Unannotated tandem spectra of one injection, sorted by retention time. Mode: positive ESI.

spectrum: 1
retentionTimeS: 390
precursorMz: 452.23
mz_array: [311.1256, 339.1577, 343.1526, 357.1317, 357.1690, 371.1870, 375.1395, 385.1677, 389.1517, 399.1785, 403.1287, 417.1512, 417.1975, 435.1513]
intensity_array: [44, 56, 57, 56, 47, 56, 43, 53, 61, 72, 47, 100, 91, 54]

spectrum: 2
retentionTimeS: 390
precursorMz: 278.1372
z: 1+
mz_array: [167.0934, 189.1138, 217.1089, 232.1323, 260.1269, 278.1374]
intensity_array: [7, 10, 51, 100, 68, 17]

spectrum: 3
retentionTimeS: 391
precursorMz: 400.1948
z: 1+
mz_array: [259.1314, 273.1108, 277.1414, 287.1259, 305.1363, 319.1524, 323.1472, 333.1312, 337.1627, 347.1467, 347.1842, 351.1421, 365.1579, 383.1709]
intensity_array: [39, 32, 30, 39, 56, 43, 34, 46, 46, 40, 31, 51, 100, 41]

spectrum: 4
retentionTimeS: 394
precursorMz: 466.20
mz_array: [197.1316, 283.1315, 301.1419, 325.1415, 353.1368, 371.1466, 385.1595, 399.1419, 403.1716, 413.1963, 417.1530, 431.1593, 431.2090, 449.1752]
intensity_array: [46, 44, 37, 39, 47, 53, 67, 54, 49, 63, 48, 100, 68, 80]

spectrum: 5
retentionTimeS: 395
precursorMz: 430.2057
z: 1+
mz_array: [109.0643, 203.1062, 229.1214, 257.1152, 275.1261, 303.1211, 317.1370, 321.1318, 335.1473, 345.1315, 363.1420, 377.1580, 381.1560, 395.1705]
intensity_array: [46, 37, 38, 37, 61, 53, 53, 41, 66, 38, 71, 46, 57, 100]

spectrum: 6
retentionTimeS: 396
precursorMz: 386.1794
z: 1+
mz_array: [171.0646, 189.0902, 223.1322, 235.1320, 253.1424, 263.1274, 281.1370, 291.1209, 295.1518, 305.1370, 323.1473, 337.1266, 351.1423, 369.1534]
intensity_array: [7, 6, 43, 27, 20, 6, 100, 7, 8, 29, 7, 7, 26, 28]

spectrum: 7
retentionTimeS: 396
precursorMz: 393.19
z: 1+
mz_array: [123.0800, 209.1320, 227.1420, 229.1216, 243.1370, 255.1371, 269.1521, 273.1472, 287.1629, 297.1468, 315.1574, 343.1528, 375.1792, 393.1891]
intensity_array: [65, 83, 96, 53, 96, 71, 62, 53, 72, 73, 84, 51, 100, 80]

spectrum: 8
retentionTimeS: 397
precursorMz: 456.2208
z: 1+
mz_array: [135.0802, 241.1215, 315.1569, 343.1528, 361.1252, 361.1650, 375.1406, 375.1812, 389.1610, 393.1471, 403.1730, 407.1238, 421.1345, 421.1900]
intensity_array: [52, 44, 49, 43, 44, 71, 50, 52, 64, 43, 69, 55, 65, 100]

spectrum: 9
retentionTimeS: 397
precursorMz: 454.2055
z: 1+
mz_array: [313.1415, 331.1524, 341.1371, 359.1476, 373.1618, 377.1592, 387.1402, 391.1743, 401.1503, 401.2018, 405.1553, 419.1634, 419.2077, 437.1788]
intensity_array: [44, 42, 54, 70, 48, 43, 51, 46, 51, 51, 53, 100, 64, 58]

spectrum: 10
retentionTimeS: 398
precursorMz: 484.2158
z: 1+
mz_array: [109.0644, 135.0798, 167.0696, 177.0541, 189.0898, 343.1524, 371.1454, 389.1589, 403.1731, 417.1499, 421.1843, 431.1668, 431.2086, 449.1764]
intensity_array: [44, 45, 41, 68, 44, 51, 58, 55, 45, 63, 41, 51, 41, 100]

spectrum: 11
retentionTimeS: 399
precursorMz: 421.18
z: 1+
mz_array: [93.0695, 119.0854, 123.0799, 135.0799, 161.0959, 163.0747, 173.0959, 269.1158, 283.1320, 325.1414, 329.1374, 343.1535, 371.1473, 403.1722]
intensity_array: [51, 57, 51, 53, 51, 53, 57, 53, 56, 74, 57, 70, 71, 100]

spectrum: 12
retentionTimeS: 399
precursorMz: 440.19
mz_array: [299.1261, 313.1416, 327.1578, 345.1319, 359.1858, 373.1667, 377.1557, 377.1977, 387.1807, 391.1295, 391.1815, 405.1436, 405.1957, 423.1566]
intensity_array: [45, 44, 45, 58, 62, 46, 53, 56, 67, 49, 45, 99, 100, 54]

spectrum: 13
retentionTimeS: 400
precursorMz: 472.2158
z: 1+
mz_array: [167.0696, 175.0747, 193.0856, 317.1374, 331.1534, 345.1322, 359.1478, 363.1427, 377.1583, 387.1389, 391.1783, 405.1537, 419.1644, 437.1833]
intensity_array: [46, 38, 38, 49, 40, 45, 58, 40, 78, 42, 46, 56, 48, 100]

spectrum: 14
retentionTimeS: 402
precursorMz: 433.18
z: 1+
mz_array: [109.0645, 119.0851, 135.0804, 173.0960, 177.0903, 189.0905, 199.1107, 203.1060, 227.1056, 309.1838, 355.1521, 387.1790, 415.1672, 415.2136]
intensity_array: [69, 75, 92, 77, 68, 55, 70, 63, 63, 56, 78, 80, 100, 60]

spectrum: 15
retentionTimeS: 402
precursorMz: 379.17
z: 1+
mz_array: [123.0795, 173.0954, 227.1060, 241.1216, 255.1372, 259.1318, 273.1465, 283.1310, 287.1269, 301.1418, 315.1578, 329.1373, 361.1633, 379.1726]
intensity_array: [28, 27, 27, 34, 29, 30, 30, 27, 33, 48, 31, 39, 60, 100]

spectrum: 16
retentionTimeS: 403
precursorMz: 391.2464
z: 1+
mz_array: [95.0852, 107.0852, 109.0644, 119.0852, 121.1007, 123.1164, 125.0957, 149.0229, 157.1007, 163.0750, 201.1266, 217.1219, 241.1580, 259.1685]
intensity_array: [63, 68, 67, 87, 83, 100, 63, 74, 69, 68, 73, 69, 71, 91]

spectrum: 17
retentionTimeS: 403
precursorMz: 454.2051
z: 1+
mz_array: [267.1366, 313.1414, 327.1584, 331.1530, 359.1472, 359.1819, 373.1614, 387.1389, 391.1750, 401.1995, 405.1530, 419.1602, 419.2161, 437.1797]
intensity_array: [43, 42, 73, 46, 55, 42, 52, 52, 42, 80, 59, 91, 100, 77]

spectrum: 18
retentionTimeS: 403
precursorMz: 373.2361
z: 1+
mz_array: [95.0852, 107.0852, 119.0851, 123.0798, 137.0956, 149.0958, 175.1111, 231.1367, 259.1669, 287.1637, 313.1411, 355.1523, 355.2277, 373.2388]
intensity_array: [39, 48, 40, 50, 42, 40, 43, 40, 64, 100, 51, 50, 71, 49]

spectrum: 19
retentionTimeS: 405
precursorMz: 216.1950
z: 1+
mz_array: [81.0698, 83.0854, 93.0696, 95.0852, 97.0645, 97.1009, 107.0852, 111.0800, 121.1007, 125.0957, 163.1476, 181.1580, 198.1845, 216.1950]
intensity_array: [30, 44, 14, 21, 16, 35, 32, 16, 25, 15, 100, 53, 23, 11]

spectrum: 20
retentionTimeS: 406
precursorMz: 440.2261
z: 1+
mz_array: [313.1423, 327.1216, 327.1580, 345.1320, 345.1632, 359.1846, 363.1425, 373.1657, 377.1576, 387.1807, 391.1331, 405.1425, 405.1979, 423.1549]
intensity_array: [44, 43, 58, 63, 46, 47, 48, 54, 62, 75, 58, 97, 100, 69]

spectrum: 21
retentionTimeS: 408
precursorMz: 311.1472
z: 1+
mz_array: [159.1165, 161.1317, 173.0955, 177.1267, 187.1111, 191.1061, 205.1216, 219.1007, 233.1163, 251.1262, 261.1106, 279.1205, 293.1368, 311.1468]
intensity_array: [25, 25, 26, 38, 23, 28, 100, 26, 47, 56, 23, 30, 30, 48]

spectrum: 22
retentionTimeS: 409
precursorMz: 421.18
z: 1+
mz_array: [109.0643, 135.0802, 151.0745, 163.0748, 177.0900, 227.1056, 297.1465, 311.1263, 315.1570, 343.1525, 385.1616, 389.1581, 403.1692, 421.1840]
intensity_array: [29, 32, 28, 30, 36, 30, 31, 27, 28, 36, 27, 36, 41, 100]

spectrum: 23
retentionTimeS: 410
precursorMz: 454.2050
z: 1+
mz_array: [313.1421, 317.1369, 331.1530, 359.1472, 373.1601, 373.2030, 387.1396, 391.1742, 401.1495, 401.2025, 405.1507, 419.1633, 419.2087, 437.1767]
intensity_array: [40, 41, 44, 50, 39, 52, 47, 46, 53, 48, 56, 100, 58, 61]

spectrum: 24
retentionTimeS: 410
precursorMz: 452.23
mz_array: [109.0646, 135.0798, 311.1625, 339.1580, 357.1313, 357.1693, 371.1844, 389.1992, 399.1766, 403.1314, 417.1500, 417.1950, 435.1599, 435.2098]
intensity_array: [41, 42, 42, 40, 53, 40, 54, 49, 48, 48, 68, 100, 55, 68]

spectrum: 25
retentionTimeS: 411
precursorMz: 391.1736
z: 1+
mz_array: [149.0229, 239.1071, 253.1213, 267.1364, 271.1320, 285.1473, 299.1265, 313.1418, 327.1580, 331.1522, 359.1471, 373.1615, 373.2062, 391.1726]
intensity_array: [59, 22, 29, 24, 27, 24, 30, 37, 23, 31, 21, 41, 26, 100]

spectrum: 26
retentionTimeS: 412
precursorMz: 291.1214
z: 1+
mz_array: [121.0279, 156.0930, 159.1161, 171.1162, 185.0954, 187.1109, 197.0953, 213.0902, 215.1061, 231.1006, 241.0850, 245.1165, 259.0951, 291.1217]
intensity_array: [40, 15, 19, 25, 19, 34, 22, 27, 100, 30, 35, 16, 41, 36]

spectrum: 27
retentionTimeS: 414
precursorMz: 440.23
mz_array: [257.1162, 317.1368, 327.1578, 345.1313, 345.1686, 359.1541, 359.1825, 373.1638, 377.1541, 387.1808, 391.1351, 405.1426, 405.1965, 423.1549]
intensity_array: [47, 59, 49, 57, 60, 46, 56, 68, 49, 68, 60, 100, 99, 65]

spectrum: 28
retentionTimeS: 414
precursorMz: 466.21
mz_array: [161.0954, 353.1363, 357.1311, 371.1465, 371.1850, 385.1608, 385.2032, 399.1422, 403.1698, 413.1979, 417.1525, 431.1569, 431.2168, 449.1734]
intensity_array: [40, 47, 41, 59, 42, 52, 49, 40, 56, 74, 40, 100, 91, 65]

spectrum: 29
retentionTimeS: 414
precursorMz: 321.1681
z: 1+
mz_array: [173.0954, 187.1109, 201.1269, 215.1060, 247.1343, 261.1475, 289.1419, 303.1485]
intensity_array: [7, 11, 5, 100, 4, 6, 31, 10]

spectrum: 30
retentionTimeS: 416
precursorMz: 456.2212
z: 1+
mz_array: [135.0797, 273.1474, 315.1571, 319.1523, 343.1520, 347.1476, 361.1652, 375.1785, 389.1588, 403.1693, 407.1215, 407.1754, 421.1439, 421.1889]
intensity_array: [41, 42, 50, 81, 45, 57, 50, 58, 86, 58, 42, 49, 62, 100]

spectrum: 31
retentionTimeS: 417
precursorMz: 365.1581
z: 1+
mz_array: [105.0695, 107.0852, 109.1007, 133.1007, 179.0694, 197.0437, 203.1054, 273.1112, 315.1215, 329.1368, 333.1326, 347.1478, 347.1852, 365.1567]
intensity_array: [21, 12, 14, 100, 11, 85, 10, 10, 9, 9, 9, 72, 10, 25]

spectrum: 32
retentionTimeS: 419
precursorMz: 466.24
mz_array: [107.0851, 135.0800, 161.0956, 189.0901, 325.1420, 371.1465, 385.2018, 389.1566, 403.1700, 413.1962, 417.1522, 431.1646, 431.2149, 449.1695]
intensity_array: [45, 54, 41, 42, 45, 59, 70, 45, 54, 48, 51, 77, 100, 59]

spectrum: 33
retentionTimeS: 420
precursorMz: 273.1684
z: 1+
mz_array: [119.0852, 121.1007, 131.0850, 135.1163, 145.1006, 147.0798, 149.0956, 163.1111, 181.1215, 191.1059, 195.1369, 205.1217, 209.1161, 223.1320]
intensity_array: [5, 10, 20, 6, 23, 7, 20, 47, 6, 100, 6, 6, 6, 13]

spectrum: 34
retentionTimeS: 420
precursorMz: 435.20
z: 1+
mz_array: [95.0852, 109.0645, 123.0801, 135.0802, 151.0746, 161.0956, 173.0956, 227.1061, 297.1469, 339.1567, 357.1684, 375.1790, 403.1786, 417.1871]
intensity_array: [54, 68, 68, 57, 60, 56, 58, 58, 64, 55, 59, 65, 72, 100]

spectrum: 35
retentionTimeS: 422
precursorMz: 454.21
mz_array: [313.1418, 331.1523, 341.1361, 341.1678, 359.1464, 373.1609, 377.1581, 387.1384, 391.1732, 401.1987, 405.1506, 419.1608, 419.2178, 437.1762]
intensity_array: [53, 44, 52, 56, 60, 55, 44, 65, 61, 54, 71, 100, 61, 81]

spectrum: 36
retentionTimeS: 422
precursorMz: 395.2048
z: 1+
mz_array: [215.1062, 243.1004, 257.1891, 261.1109, 267.1731, 269.1888, 285.1831, 295.1675, 303.1941, 313.1780, 315.1939, 331.1890, 341.1736, 395.2050]
intensity_array: [9, 8, 9, 14, 28, 9, 19, 18, 9, 23, 9, 20, 15, 100]

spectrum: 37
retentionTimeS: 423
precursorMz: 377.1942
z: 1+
mz_array: [215.1063, 229.1217, 261.1107, 267.1729, 271.1316, 285.1468, 299.1628, 313.1785, 317.1730, 341.1734, 345.1310, 359.1460, 359.1855, 377.1953]
intensity_array: [49, 55, 46, 53, 45, 47, 58, 59, 45, 51, 47, 51, 52, 100]

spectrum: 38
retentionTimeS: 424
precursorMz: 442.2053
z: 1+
mz_array: [117.0906, 287.1266, 315.1208, 319.1522, 329.1368, 333.1316, 347.1478, 365.1591, 375.1402, 379.1749, 389.1524, 393.1539, 407.1643, 407.2070]
intensity_array: [61, 56, 58, 43, 51, 50, 82, 54, 68, 49, 49, 64, 100, 45]

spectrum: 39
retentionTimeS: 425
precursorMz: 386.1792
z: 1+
mz_array: [85.0282, 103.0386, 123.0800, 159.0282, 165.1268, 175.1107, 207.1372, 217.1217, 233.1168, 249.1476, 323.1472, 337.1263, 351.1791, 369.1529]
intensity_array: [11, 100, 14, 24, 55, 13, 48, 89, 11, 18, 10, 11, 12, 37]

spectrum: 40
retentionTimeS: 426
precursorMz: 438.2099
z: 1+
mz_array: [201.0901, 283.1310, 297.1469, 325.1422, 329.1369, 343.1528, 357.1682, 371.1483, 375.1790, 385.1601, 389.1577, 403.1707, 403.2125, 421.1880]
intensity_array: [53, 47, 46, 50, 44, 54, 58, 51, 74, 47, 67, 100, 57, 62]

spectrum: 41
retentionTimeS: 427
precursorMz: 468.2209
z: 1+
mz_array: [295.1314, 299.1628, 327.1571, 341.1364, 355.1530, 373.1630, 387.1779, 401.1595, 405.1920, 415.1623, 415.2186, 419.1721, 433.1821, 451.1993]
intensity_array: [43, 58, 41, 47, 62, 68, 59, 53, 51, 50, 59, 58, 100, 64]

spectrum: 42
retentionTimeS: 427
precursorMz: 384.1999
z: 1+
mz_array: [149.0956, 243.1372, 261.1475, 277.1780, 289.1419, 290.1348, 303.1579, 305.1726, 321.1682, 331.1531, 335.1484, 349.1634, 367.1743, 384.2007]
intensity_array: [27, 23, 51, 28, 30, 21, 37, 21, 77, 22, 26, 56, 38, 100]

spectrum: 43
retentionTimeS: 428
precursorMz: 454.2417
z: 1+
mz_array: [299.1262, 331.1526, 341.1394, 341.1718, 359.1468, 359.1852, 377.1575, 391.1741, 401.1487, 401.1991, 405.1506, 419.1595, 419.2149, 437.1766]
intensity_array: [55, 52, 56, 63, 79, 58, 52, 76, 59, 69, 80, 100, 96, 79]

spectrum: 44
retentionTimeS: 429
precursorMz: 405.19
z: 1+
mz_array: [109.0645, 183.1163, 236.1875, 285.1478, 309.1466, 313.1419, 327.1577, 331.1893, 341.1728, 345.1688, 369.1671, 373.1646, 387.1786, 405.1881]
intensity_array: [17, 17, 36, 16, 17, 19, 31, 22, 17, 26, 19, 23, 29, 100]

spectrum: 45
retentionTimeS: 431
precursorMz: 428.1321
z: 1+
mz_array: [315.1570, 324.0854, 338.0644, 352.0803, 353.0878, 365.1558, 368.1114, 379.1324, 393.1445, 393.1961, 400.1375, 428.1283]
intensity_array: [5, 25, 7, 41, 19, 5, 100, 4, 5, 6, 12, 11]

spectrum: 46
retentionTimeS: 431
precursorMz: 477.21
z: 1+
mz_array: [81.0697, 93.0695, 95.0852, 107.0851, 109.0645, 119.0850, 123.0800, 135.0798, 161.0955, 175.1107, 189.0902, 241.1205, 442.1913, 477.2156]
intensity_array: [8, 11, 8, 9, 15, 11, 9, 14, 11, 9, 10, 8, 9, 100]

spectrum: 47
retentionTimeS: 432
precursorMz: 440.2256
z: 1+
mz_array: [285.1474, 299.1621, 327.1581, 345.1321, 345.1687, 359.1811, 373.1649, 377.1558, 377.1971, 387.1774, 391.1321, 391.1788, 405.1915, 423.1550]
intensity_array: [44, 42, 57, 41, 62, 39, 56, 41, 42, 56, 41, 41, 100, 40]

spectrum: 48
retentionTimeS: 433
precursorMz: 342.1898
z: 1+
mz_array: [159.0647, 159.1163, 177.1266, 201.1264, 229.1217, 233.1162, 247.1319, 265.1070, 265.1427, 275.1268, 293.1367, 307.1523, 325.1631, 342.1891]
intensity_array: [15, 19, 10, 11, 41, 13, 41, 14, 15, 38, 100, 32, 19, 18]

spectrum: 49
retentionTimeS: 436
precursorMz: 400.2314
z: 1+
mz_array: [169.1217, 197.0801, 233.1894, 259.1677, 273.1833, 277.1422, 277.1782, 291.1924, 295.1886, 301.1778, 319.1889, 347.1839, 365.1954, 383.2071]
intensity_array: [8, 5, 7, 5, 8, 9, 7, 5, 6, 9, 100, 12, 46, 10]

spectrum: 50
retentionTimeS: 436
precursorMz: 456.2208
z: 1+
mz_array: [107.0849, 109.0644, 301.1421, 315.1207, 315.1567, 329.1370, 343.1522, 347.1477, 361.1635, 375.1783, 389.1582, 403.1713, 407.1729, 421.1856]
intensity_array: [44, 38, 36, 39, 41, 51, 50, 39, 62, 50, 62, 52, 58, 100]

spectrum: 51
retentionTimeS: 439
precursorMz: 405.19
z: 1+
mz_array: [119.0848, 161.0957, 253.1215, 267.1360, 285.1473, 295.1313, 313.1409, 327.1219, 327.1568, 345.1689, 355.1532, 373.1635, 387.1799, 405.1910]
intensity_array: [19, 18, 20, 19, 22, 22, 20, 18, 27, 26, 25, 27, 33, 100]

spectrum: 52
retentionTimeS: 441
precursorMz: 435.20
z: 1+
mz_array: [95.0852, 109.0642, 121.1008, 123.0798, 145.1005, 151.0746, 161.0958, 173.0952, 175.1113, 311.1625, 375.1778, 385.1607, 403.1743, 417.1873]
intensity_array: [83, 100, 73, 93, 70, 71, 70, 80, 88, 92, 69, 80, 97, 78]

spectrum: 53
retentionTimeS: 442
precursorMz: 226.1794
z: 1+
mz_array: [81.0697, 83.0853, 84.9594, 95.0851, 97.1008, 107.0851, 121.1007, 162.0068, 163.1475, 173.1318, 180.1740, 181.1578, 208.1688, 226.1794]
intensity_array: [24, 20, 12, 22, 14, 15, 15, 18, 35, 10, 74, 11, 10, 100]

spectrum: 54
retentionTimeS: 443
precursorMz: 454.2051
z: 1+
mz_array: [257.1160, 313.1411, 341.1737, 359.1470, 359.1842, 373.1634, 387.1831, 391.1729, 401.1974, 405.1473, 419.1593, 419.2173, 423.1111, 437.1712]
intensity_array: [41, 40, 61, 55, 59, 41, 56, 38, 55, 40, 100, 70, 69, 57]

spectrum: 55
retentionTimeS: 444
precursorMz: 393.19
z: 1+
mz_array: [109.0644, 119.0852, 173.0954, 213.1271, 227.1063, 255.1373, 297.1465, 301.1418, 315.1570, 330.1331, 361.1256, 361.1638, 375.1769, 393.1894]
intensity_array: [30, 33, 36, 35, 38, 35, 31, 34, 52, 35, 29, 45, 61, 100]

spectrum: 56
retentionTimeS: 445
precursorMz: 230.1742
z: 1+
mz_array: [93.0697, 97.0646, 107.0851, 135.1162, 152.1428, 153.1268, 163.1113, 170.1531, 180.1373, 198.1480]
intensity_array: [5, 5, 6, 28, 17, 20, 7, 6, 5, 100]

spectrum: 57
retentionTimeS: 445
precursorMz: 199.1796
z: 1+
mz_array: [83.0852, 100.0752, 117.1017, 199.1794]
intensity_array: [11, 83, 6, 100]

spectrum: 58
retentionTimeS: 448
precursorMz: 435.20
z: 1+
mz_array: [95.0853, 107.0852, 125.0593, 147.0798, 157.1006, 165.0904, 173.0956, 297.1473, 329.1226, 339.1568, 357.1684, 403.1763, 417.1883, 435.2063]
intensity_array: [28, 30, 30, 28, 30, 28, 34, 28, 35, 43, 28, 42, 38, 100]

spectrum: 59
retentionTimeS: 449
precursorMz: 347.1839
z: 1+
mz_array: [123.0798, 135.0434, 157.1004, 171.1159, 197.1316, 223.1474, 227.1058, 229.0486, 241.1577, 283.1671, 289.0700, 301.1782, 329.1733, 347.1829]
intensity_array: [44, 65, 32, 31, 31, 39, 31, 38, 39, 39, 41, 38, 58, 100]

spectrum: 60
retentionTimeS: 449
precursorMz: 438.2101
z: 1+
mz_array: [297.1470, 325.1414, 343.1522, 343.1906, 357.1681, 361.1623, 371.1456, 375.1790, 385.1621, 385.2026, 389.1572, 403.1683, 403.2115, 421.1834]
intensity_array: [49, 48, 61, 45, 47, 43, 48, 51, 45, 55, 57, 100, 62, 58]

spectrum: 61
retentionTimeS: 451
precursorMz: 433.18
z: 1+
mz_array: [97.0645, 107.0852, 109.0643, 119.0852, 123.0799, 135.1164, 151.0746, 215.1052, 253.1215, 281.1513, 295.1307, 355.1523, 415.2106, 433.1798]
intensity_array: [19, 18, 17, 19, 18, 18, 20, 18, 19, 22, 18, 23, 21, 100]

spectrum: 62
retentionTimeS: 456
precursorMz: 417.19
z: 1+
mz_array: [107.0852, 109.0649, 119.0853, 123.0800, 135.0800, 145.1010, 163.0753, 173.0950, 293.1524, 339.1569, 357.1692, 399.1742, 399.2193, 417.1903]
intensity_array: [18, 16, 17, 19, 18, 15, 15, 16, 22, 20, 15, 27, 15, 100]

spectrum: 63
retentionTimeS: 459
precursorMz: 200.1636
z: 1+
mz_array: [81.0697, 85.0646, 91.0539, 95.0852, 97.0645, 99.0801, 105.0695, 119.0851, 121.1007, 123.1164, 147.1163, 165.1268, 183.1373, 200.1638]
intensity_array: [100, 55, 11, 99, 9, 9, 16, 16, 15, 17, 63, 47, 23, 11]

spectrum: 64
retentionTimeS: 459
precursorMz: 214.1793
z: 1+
mz_array: [81.0698, 91.0539, 95.0852, 105.0695, 107.0851, 119.0851, 121.1009, 123.1163, 147.1164, 164.1431, 165.1268, 182.1534, 197.1526, 214.1795]
intensity_array: [39, 10, 17, 15, 7, 16, 10, 10, 34, 7, 14, 27, 15, 100]

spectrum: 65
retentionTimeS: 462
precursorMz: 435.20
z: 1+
mz_array: [107.0855, 115.0387, 161.0954, 189.0902, 243.1367, 303.1575, 311.1631, 339.1574, 357.1682, 367.1530, 385.1617, 399.1793, 417.1877, 435.2037]
intensity_array: [33, 77, 48, 38, 29, 26, 28, 45, 57, 34, 63, 27, 34, 100]

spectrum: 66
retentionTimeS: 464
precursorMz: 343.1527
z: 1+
mz_array: [109.1007, 123.1162, 135.0433, 203.0325, 221.0436, 307.1310, 325.1418, 343.1524]
intensity_array: [23, 33, 6, 5, 100, 6, 72, 12]

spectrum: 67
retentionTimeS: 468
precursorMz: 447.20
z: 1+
mz_array: [93.0696, 107.0851, 119.0851, 121.1008, 133.1008, 135.0798, 161.0957, 165.0902, 177.0902, 187.1113, 189.0903, 309.1469, 429.1847, 447.2029]
intensity_array: [13, 16, 13, 13, 14, 14, 13, 15, 13, 14, 16, 13, 15, 100]

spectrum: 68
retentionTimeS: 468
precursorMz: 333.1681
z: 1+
mz_array: [83.0490, 111.0436, 173.0953, 191.1059, 301.1415]
intensity_array: [12, 90, 4, 100, 10]

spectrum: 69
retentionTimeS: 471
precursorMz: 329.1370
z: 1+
mz_array: [107.0851, 109.1008, 125.0956, 135.0435, 153.0905, 177.0539, 203.0326, 221.0438, 259.0954, 269.1162, 271.0952, 293.1154, 311.1261, 329.1371]
intensity_array: [24, 25, 15, 20, 43, 7, 4, 100, 14, 7, 57, 5, 38, 30]

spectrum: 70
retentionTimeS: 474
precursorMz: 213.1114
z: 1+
mz_array: [79.0542, 93.0696, 121.0643, 139.0749, 153.0905, 181.0853]
intensity_array: [8, 100, 14, 14, 78, 10]

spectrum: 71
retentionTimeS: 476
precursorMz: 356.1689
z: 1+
mz_array: [109.1009, 159.1164, 183.1163, 185.1318, 205.1217, 233.1164, 245.1526, 261.1109, 261.1471, 279.1214, 289.1421, 307.1159, 307.1523, 339.1428]
intensity_array: [25, 57, 20, 96, 19, 19, 45, 83, 35, 27, 23, 100, 21, 58]

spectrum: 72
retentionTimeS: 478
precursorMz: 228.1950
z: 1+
mz_array: [81.0698, 83.0853, 93.0695, 95.0852, 97.1009, 109.1008, 111.0800, 119.0851, 133.1007, 147.1162, 151.1477, 175.1475, 193.1579, 228.1953]
intensity_array: [38, 38, 12, 100, 28, 64, 11, 18, 24, 12, 12, 77, 34, 13]

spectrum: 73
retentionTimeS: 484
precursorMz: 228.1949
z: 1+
mz_array: [81.0697, 83.0854, 93.0696, 95.0852, 97.1008, 109.1008, 111.0800, 119.0851, 133.1006, 147.1162, 151.1476, 175.1475, 193.1579, 228.1951]
intensity_array: [42, 37, 13, 100, 27, 66, 11, 18, 24, 14, 13, 77, 32, 14]

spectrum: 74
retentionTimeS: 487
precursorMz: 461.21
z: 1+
mz_array: [95.0853, 107.0851, 109.0643, 109.1009, 119.0851, 121.1010, 123.0801, 135.0797, 147.0802, 149.0958, 159.0796, 177.0902, 323.1270, 355.1898]
intensity_array: [75, 41, 75, 43, 42, 48, 46, 81, 77, 100, 47, 75, 43, 78]

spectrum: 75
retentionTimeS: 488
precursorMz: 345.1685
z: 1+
mz_array: [109.1008, 135.0435, 151.1114, 175.1111, 177.0540, 189.0539, 193.1212, 219.0645, 267.1003, 269.1157, 285.1108, 309.1468, 327.1578, 345.1681]
intensity_array: [11, 34, 13, 23, 51, 43, 9, 20, 31, 7, 8, 58, 93, 100]

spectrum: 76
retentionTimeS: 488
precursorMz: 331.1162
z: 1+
mz_array: [95.0489, 127.0750, 135.0435, 155.0697, 177.0541, 221.0437, 271.0953, 299.0898, 331.1159]
intensity_array: [16, 12, 45, 46, 10, 20, 100, 12, 20]

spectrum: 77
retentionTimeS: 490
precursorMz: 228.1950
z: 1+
mz_array: [81.0697, 83.0853, 93.0695, 95.0851, 97.1007, 109.1007, 111.0799, 119.0850, 133.1005, 147.1161, 151.1475, 175.1474, 193.1578, 228.1949]
intensity_array: [41, 36, 12, 100, 27, 66, 11, 19, 23, 13, 12, 75, 32, 14]

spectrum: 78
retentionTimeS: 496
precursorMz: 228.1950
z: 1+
mz_array: [81.0697, 83.0854, 93.0696, 95.0852, 97.1008, 109.1008, 111.0800, 119.0851, 133.1006, 147.1163, 151.1475, 175.1475, 193.1580, 228.1951]
intensity_array: [42, 35, 12, 100, 28, 64, 10, 19, 25, 14, 12, 78, 33, 15]

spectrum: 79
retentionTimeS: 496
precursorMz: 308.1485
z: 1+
mz_array: [116.0524, 172.1148, 204.0868, 308.1486]
intensity_array: [42, 32, 2, 100]

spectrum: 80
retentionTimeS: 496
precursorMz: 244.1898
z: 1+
mz_array: [81.0698, 83.0852, 93.0695, 95.0852, 107.0849, 121.1005, 149.1319, 159.1161, 166.1584, 167.1426, 177.1259, 184.1687, 194.1531, 212.1637]
intensity_array: [6, 7, 6, 4, 4, 5, 27, 5, 19, 13, 4, 5, 6, 100]

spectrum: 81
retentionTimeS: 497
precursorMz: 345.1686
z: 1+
mz_array: [135.0434, 175.1111, 177.0539, 189.0541, 225.1268, 267.1006, 271.1678, 285.1106, 285.1473, 299.1626, 309.1477, 313.1413, 327.1578, 345.1682]
intensity_array: [13, 10, 21, 13, 8, 41, 8, 8, 11, 9, 19, 9, 100, 31]

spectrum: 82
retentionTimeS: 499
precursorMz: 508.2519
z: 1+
mz_array: [81.0697, 109.1007, 119.0854, 121.1005, 123.0803, 149.0957, 159.1168, 163.0745, 173.0951, 175.0747, 441.1867, 445.2219, 473.2124, 508.2591]
intensity_array: [15, 15, 30, 35, 16, 16, 16, 26, 16, 15, 30, 14, 40, 100]

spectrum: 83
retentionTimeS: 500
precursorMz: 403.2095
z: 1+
mz_array: [107.0849, 119.0849, 123.0801, 135.0798, 173.0957, 201.0901, 325.1417, 325.1774, 343.1527, 343.1902, 353.1734, 371.1481, 385.1988, 403.2072]
intensity_array: [22, 18, 24, 18, 20, 21, 22, 21, 22, 18, 25, 24, 29, 100]

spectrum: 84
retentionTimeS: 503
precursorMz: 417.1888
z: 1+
mz_array: [119.0851, 121.0646, 135.0793, 147.0795, 165.0905, 177.0900, 189.0899, 251.1428, 297.1467, 339.1571, 357.2050, 385.1638, 399.2148, 417.1847]
intensity_array: [17, 10, 15, 16, 16, 10, 16, 15, 18, 15, 15, 20, 19, 100]

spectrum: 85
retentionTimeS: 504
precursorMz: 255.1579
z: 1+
mz_array: [95.0852, 109.1007, 123.0798, 125.0955, 137.0955, 139.0747, 149.1319, 151.1476, 167.1424, 191.1423, 195.1371, 255.1579]
intensity_array: [5, 16, 5, 4, 6, 13, 12, 11, 9, 4, 100, 9]

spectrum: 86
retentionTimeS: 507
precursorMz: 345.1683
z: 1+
mz_array: [135.0434, 151.1111, 175.1112, 177.0540, 189.0534, 193.1213, 267.1003, 267.1359, 285.1477, 309.1466, 313.1410, 327.1577, 327.1927, 345.1676]
intensity_array: [16, 5, 5, 26, 9, 7, 10, 5, 8, 12, 6, 100, 5, 23]

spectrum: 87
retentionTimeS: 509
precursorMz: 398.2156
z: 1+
mz_array: [159.1165, 185.0950, 187.1474, 241.1580, 243.1376, 257.1525, 275.1628, 285.1471, 303.1574, 317.1734, 331.1519, 349.1641, 363.1790, 381.1909]
intensity_array: [37, 21, 100, 70, 18, 83, 49, 31, 93, 18, 37, 85, 26, 18]

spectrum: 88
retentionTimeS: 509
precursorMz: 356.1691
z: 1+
mz_array: [113.0593, 177.0540, 191.1063, 209.0802, 221.0800, 234.0877, 249.1112, 279.1214, 298.1020, 307.1156, 307.1523, 321.1679, 339.1427, 339.1799]
intensity_array: [60, 18, 12, 17, 16, 39, 67, 100, 12, 28, 23, 26, 69, 17]

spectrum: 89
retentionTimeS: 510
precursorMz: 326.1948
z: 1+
mz_array: [105.0695, 157.1007, 159.1163, 160.1241, 161.1319, 173.0954, 185.1317, 213.1267, 231.1372, 241.1214, 249.1476, 259.1317, 277.1422, 326.1951]
intensity_array: [11, 28, 8, 8, 34, 9, 16, 20, 35, 15, 19, 9, 100, 7]

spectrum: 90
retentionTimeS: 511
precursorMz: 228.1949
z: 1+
mz_array: [81.0698, 83.0854, 93.0695, 95.0852, 105.0696, 109.1008, 119.0851, 133.1007, 135.1163, 161.1319, 179.1423, 196.1689, 211.1685, 228.1951]
intensity_array: [25, 8, 7, 36, 7, 8, 13, 12, 7, 21, 8, 24, 13, 100]

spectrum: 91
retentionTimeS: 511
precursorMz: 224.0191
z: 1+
mz_array: [113.9633, 136.0208, 141.9581, 148.0210, 159.9685, 162.0367, 166.9852, 167.9930, 179.9928, 181.0007, 182.0086, 190.0312, 191.0391, 224.0192]
intensity_array: [3, 1, 4, 11, 4, 11, 13, 21, 2, 5, 16, 3, 3, 100]

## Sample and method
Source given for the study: environmental samples
Mass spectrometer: Q Exactive
Study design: Non-targeted LC-MS/MS of dissolved organic matter extracted from Amazon rain-forest soil water. Samples appear to be taken at several sites, replicate plots and depths or times, alongside blanks and QC runs.
Sample: setting: Amazon rain-forest soil; method: C18 reverse phase, positive mode, Q Exactive; extract: solid phase extraction (PPL), methanol; material: soil dissolved organic matter
Data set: Soil DOM
